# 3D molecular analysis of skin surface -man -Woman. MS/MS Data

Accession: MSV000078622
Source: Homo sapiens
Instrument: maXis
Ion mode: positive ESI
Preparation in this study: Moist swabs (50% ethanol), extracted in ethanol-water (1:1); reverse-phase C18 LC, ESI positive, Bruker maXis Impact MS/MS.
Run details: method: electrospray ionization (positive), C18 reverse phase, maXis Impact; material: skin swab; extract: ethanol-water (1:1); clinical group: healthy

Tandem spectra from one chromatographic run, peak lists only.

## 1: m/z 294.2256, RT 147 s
Product m/z = 112.0360,115.9604,149.0428,152.8963,152.9628,160.1339,161.1355,209.9470,225.0480,226.8759,234.0905,235.0964,244.1375,265.1079,267.0589,277.2193,278.2242
Rel. Int. = 37,24,10,24,22,100,26,21,25,21,20,29,10,29,19,15,12

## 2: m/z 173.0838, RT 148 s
Product m/z = 109.1085,128.9533,130.0403,140.9535,142.9784,147.0548,150.0186,154.0403,155.1215,173.0809
Rel. Int. = 44,30,37,30,33,35,29,40,28,100

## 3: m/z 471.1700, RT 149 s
Product m/z = 102.8605,141.1047,185.0486,234.0965,243.0969,252.1248,263.0606,265.0398,290.8421,293.2091,295.1924,301.1338,306.9950,308.9613,321.2117,325.1292,332.9699,342.9687,355.0814,379.8442,383.2418,390.2237,395.1295,408.8712,409.9463,413.2530,417.2476,420.2694,451.0953,451.9496,465.7742,469.1706,469.2424,469.3157,469.4063,469.4623
Rel. Int. = 7,59,65,79,62,79,52,70,44,52,51,62,23,39,52,17,62,58,48,42,32,45,37,14,21,48,58,44,61,56,46,100,28,38,65,68

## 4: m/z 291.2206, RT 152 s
Product m/z = 102.8545,116.9848,120.0307,124.0405,124.1070,144.0996,158.1176,160.1353,161.0691,161.1398,163.0934,192.9717,206.9416,220.0426,239.8436,254.0624,273.2186,274.1463,274.2221,275.1093,285.1380,289.1238
Rel. Int. = 19,15,4,7,14,17,13,100,18,14,8,12,11,19,16,16,15,13,17,19,2,16

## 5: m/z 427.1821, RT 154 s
Product m/z = 135.0831,135.1687,181.0182,184.0772,266.0710,268.0810,281.2097,293.0217,313.0781,320.0357,333.1334,341.2055,383.0158,384.1891,384.2593,386.2397,406.1433,425.1179,425.1662,425.2861
Rel. Int. = 35,17,34,100,44,20,39,22,41,33,43,37,48,39,47,40,43,45,41,61

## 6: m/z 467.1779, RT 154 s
Product m/z = 214.0354,241.1090,278.0517,285.1515,310.3481,319.1393,338.7617,343.0167,356.4290,380.2245,381.3002,405.9149,450.2547,465.3492,465.5209
Rel. Int. = 78,66,94,50,100,74,82,88,62,82,64,88,82,64,58

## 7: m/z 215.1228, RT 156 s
Product m/z = 122.9503,131.0499,131.1456,132.1320,142.8358,155.0646,174.9887,177.0084,193.0575,198.0220,213.1560
Rel. Int. = 35,21,10,34,100,63,73,52,24,84,71

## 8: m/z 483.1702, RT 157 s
Product m/z = 83.9117,121.1081,122.0341,123.1203,137.0704,161.0642,183.9540,191.0855,194.0764,214.0734,253.0771,253.1436,265.0529,285.0442,285.1131,297.1135,312.0897,315.1187,316.1140,319.0470,363.8807,363.9946,381.0634,393.2096,451.1084,469.8983,473.5161,473.6980
Rel. Int. = 37,46,32,60,48,59,6,53,58,39,41,44,42,28,37,57,47,100,26,43,42,27,10,22,29,66,26,11

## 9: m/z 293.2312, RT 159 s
Product m/z = 97.0300,98.0973,102.0910,115.0344,127.1450,140.1136,142.1210,143.1284,155.9729,158.9972,159.0625,160.1370,161.1374,169.0508,190.1320,205.0138,210.9518,217.0771,223.8257,224.0372,242.2383,250.0814,270.7007,273.2184,274.2321,274.7168,274.9741,291.1206,291.1920,291.2293
Rel. Int. = 42,58,47,66,39,49,50,55,42,49,48,100,39,47,60,53,32,15,15,48,43,20,11,48,51,28,30,35,55,23

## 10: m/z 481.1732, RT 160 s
Product m/z = 89.9295,137.0611,146.0719,164.1423,202.0101,222.0636,224.9556,241.1091,265.0950,269.1281,282.0883,283.0919,285.1079,297.9240,311.1446,313.2016,315.1133,317.1303,336.0713,337.0132,351.1847,351.2145,359.0979,359.2752,369.2224,371.1868,383.0901,385.1299,406.8498,414.2734,420.0004,437.2425,439.1963,443.8925,451.1759,471.1588
Rel. Int. = 39,37,57,28,44,50,27,55,57,49,40,51,51,32,27,45,100,66,41,53,37,36,50,50,43,33,34,37,44,49,49,36,64,42,41,44

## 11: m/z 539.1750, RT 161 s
Product m/z = 151.0369,181.0585,199.0118,219.0962,255.1200,255.9313,291.9702,294.1029,309.1085,310.0714,327.0917,345.1210,359.0528,364.0933,367.1033,375.1389,417.9678,419.0100,421.0739,433.9115,434.8489,438.2585,446.0504,453.9364,454.0000,460.9638,467.2231,477.9523,480.4837,480.9722,489.4899,495.0623,498.9865,501.9896,507.4980,537.1638
Rel. Int. = 46,50,55,60,56,55,58,51,53,53,55,61,50,53,65,64,50,66,49,54,49,66,48,45,74,51,63,56,100,58,45,54,90,58,64,73

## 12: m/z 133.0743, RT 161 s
Product m/z = 98.0974,111.0189,113.9676,114.1035,133.0769
Rel. Int. = 34,23,33,29,100
